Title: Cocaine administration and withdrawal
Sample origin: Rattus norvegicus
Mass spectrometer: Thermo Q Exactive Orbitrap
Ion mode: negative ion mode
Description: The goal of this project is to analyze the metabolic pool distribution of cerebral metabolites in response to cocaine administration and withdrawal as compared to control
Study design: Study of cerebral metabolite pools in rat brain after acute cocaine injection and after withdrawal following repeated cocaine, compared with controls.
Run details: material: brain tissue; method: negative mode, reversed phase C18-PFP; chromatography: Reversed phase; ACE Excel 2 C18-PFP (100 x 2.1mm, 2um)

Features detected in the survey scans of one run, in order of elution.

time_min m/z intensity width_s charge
5.87 745.2 8.4e3 4 -
5.87 121.0 8.3e3 12 -
5.87 751.8 6.7e3 6 -
5.87 613.2 5.9e3 5 -
5.87 604.8 5.3e3 5 -
5.87 197.1 5.3e3 12 -
5.87 980.1 5.1e3 7 -
5.88 916.1 1.5e4 9 -
5.88 914.1 1.3e4 2 -
5.88 877.6 1.0e4 4 -
5.88 752.5 8.5e3 5 -
5.88 937.3 7.1e3 3 -
5.89 632.4 2.6e4 2 -
5.89 166.9 1.2e4 2 -
5.89 638.9 1.0e4 3 -
5.89 911.0 1.0e4 4 -
5.89 941.3 8.0e3 6 -
5.89 950.1 7.8e3 6 -
5.89 609.4 7.7e3 7 -
5.89 946.4 7.2e3 3 1
5.89 615.7 5.5e3 5 -
5.89 465.4 5.1e3 2 -
5.89 400.9 3.3e4 5 -
5.89 778.2 3.0e4 11 -
5.89 747.6 2.4e4 6 1
5.89 890.4 2.1e4 16 -
5.89 889.3 1.6e4 4 -
5.89 678.4 1.3e4 7 -
5.89 694.4 1.3e4 3 -
5.89 355.3 1.2e4 2 -
5.89 924.5 1.1e4 4 -
5.89 888.2 1.0e4 6 -
5.89 706.2 9.4e3 4 -
5.89 686.0 9.3e3 3 -
5.89 683.7 8.6e3 4 -
5.89 205.2 7.6e3 6 -
5.89 900.3 6.7e3 3 -
5.89 811.9 6.3e3 3 -
5.89 702.6 5.4e3 5 -
5.90 892.3 2.6e4 4 -
